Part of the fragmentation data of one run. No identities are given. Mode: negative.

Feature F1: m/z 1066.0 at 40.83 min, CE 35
906.1|100

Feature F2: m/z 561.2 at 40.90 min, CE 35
515.1|100
516.1|52
552.8|41
543.3|36
329.2|36
530.6|32
493.2|29
319.3|23
525.1|22
447.1|21
517.3|20
529.1|19
518.1|17
521.0|16

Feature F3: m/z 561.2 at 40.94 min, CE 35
538.4|100
544.0|30
551.7|25
515.2|22
498.9|20
470.4|19
516.0|17
471.0|17
495.6|16
543.1|16
465.2|16
493.7|14
542.3|14
476.4|14

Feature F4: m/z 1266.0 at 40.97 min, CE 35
1106.2|100
1161.1|21
1246.0|20
1006.0|18
1222.6|9

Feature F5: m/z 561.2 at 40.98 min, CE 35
542.9|100
447.2|46
516.0|40
501.0|34
540.4|27
465.3|26
505.3|26
313.0|18

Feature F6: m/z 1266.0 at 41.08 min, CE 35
1006.1|100
1105.9|93
1037.2|10

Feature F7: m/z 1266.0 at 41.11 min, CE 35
1237.5|100
1244.1|100
1106.1|87
1238.9|79

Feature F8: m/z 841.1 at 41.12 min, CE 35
822.8|100
819.9|84
794.7|80
703.0|57
547.8|48
824.9|47
804.8|44
797.9|31
817.9|23

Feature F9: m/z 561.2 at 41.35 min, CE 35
514.9|100
543.7|52
502.2|46
441.0|34
551.0|31
497.0|29
285.6|22
472.9|20
387.9|19
498.9|18
516.7|16
461.2|15
529.2|12
515.9|12

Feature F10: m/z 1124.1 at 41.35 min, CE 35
1124.5|100
1105.3|75
1114.4|14

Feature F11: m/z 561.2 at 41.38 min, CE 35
542.8|100
552.4|53
514.9|44
561.3|31
410.1|27
516.4|26
465.2|22
544.3|18
513.8|11
405.9|10
517.1|10
497.9|9
493.1|5
539.9|5

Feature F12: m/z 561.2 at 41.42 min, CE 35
514.9|100
542.9|63
560.9|36
497.3|28
543.8|27
347.1|24
493.7|19
517.1|18
521.8|17
460.8|16
532.5|14
515.7|14
520.9|13
496.1|9

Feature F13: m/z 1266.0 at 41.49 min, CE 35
1106.2|100
1006.0|18
1265.6|18
1247.4|15
1221.9|14

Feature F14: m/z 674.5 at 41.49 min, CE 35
656.6|100
610.9|62
641.7|34
650.8|32
473.3|31
609.4|30
659.0|29
629.2|28
633.2|21
359.1|19
613.6|13
599.9|10
355.2|8
616.7|7

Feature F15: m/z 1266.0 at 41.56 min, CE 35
1006.0|100
1183.9|86

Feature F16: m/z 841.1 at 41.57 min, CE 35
245.0|100
750.1|70
784.7|66
740.3|47
811.3|40
826.8|40
793.8|29
751.1|21
822.7|13

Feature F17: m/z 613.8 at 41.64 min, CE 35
567.9|100
596.2|87
338.1|84
605.5|80
557.7|73
595.4|69
585.4|63
581.4|53
577.2|34
562.2|33
567.0|32
592.4|31
449.5|29
506.6|28

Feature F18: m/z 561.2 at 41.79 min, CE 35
515.0|100
444.6|37
542.8|28
552.1|27
537.8|20
499.6|17
552.8|17
295.1|14
516.9|14
331.0|12
488.1|12
525.0|11
465.0|6
295.9|5

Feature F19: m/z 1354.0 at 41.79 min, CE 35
1342.9|100

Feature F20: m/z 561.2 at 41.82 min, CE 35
543.0|100
520.5|64
514.9|59
551.8|27
487.4|24
516.7|19
552.6|18
543.8|17
470.9|15
416.1|14
493.1|10
476.3|9
537.6|9
486.7|8

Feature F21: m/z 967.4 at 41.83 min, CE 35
872.2|100
807.3|96
914.2|55
856.8|50
949.1|45

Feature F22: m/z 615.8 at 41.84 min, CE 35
526.9|100
499.9|79
593.2|76
589.0|63
562.1|53
570.1|50
567.3|50
563.8|48
568.8|38
607.3|36
420.3|36
594.8|33
572.1|30
525.1|26

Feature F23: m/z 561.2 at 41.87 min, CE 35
542.9|100
515.0|84
544.1|75
537.8|54
551.8|54
465.3|51
525.3|50
545.5|49
561.1|45
538.4|34
515.9|33
388.1|27
532.0|24
472.8|23

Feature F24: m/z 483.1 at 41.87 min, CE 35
464.9|100
437.2|74
474.2|50
466.0|23
475.1|20
387.3|16
214.8|9
363.4|7
392.7|7
447.2|6
223.2|5
381.2|5
311.1|5
463.0|4

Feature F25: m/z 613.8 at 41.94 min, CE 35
569.8|100
355.0|66
567.1|57
595.7|48
545.0|47
517.1|43
581.8|39
597.0|33
577.7|32
314.7|25
425.9|24
521.8|23
568.2|20
552.2|19

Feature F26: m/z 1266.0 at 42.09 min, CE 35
1106.2|100
1193.5|39
1105.6|36
1006.0|28
844.0|20

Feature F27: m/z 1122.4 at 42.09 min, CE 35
1075.7|100
433.2|84
988.8|40

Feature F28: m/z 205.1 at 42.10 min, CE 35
187.0|100

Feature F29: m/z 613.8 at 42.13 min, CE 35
567.3|100
604.4|96
568.2|78
590.5|56
525.9|31
578.1|30
538.8|28
551.5|22
204.3|21
568.9|21
528.0|14
511.9|13
517.0|11
549.8|9

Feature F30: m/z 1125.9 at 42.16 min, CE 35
1079.6|100
1116.6|57
1094.9|56
1099.1|40
995.7|27
1057.2|24

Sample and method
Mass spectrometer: LTQ-FT (Thermo Fisher Scientific)
Run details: a blank or control run
Title: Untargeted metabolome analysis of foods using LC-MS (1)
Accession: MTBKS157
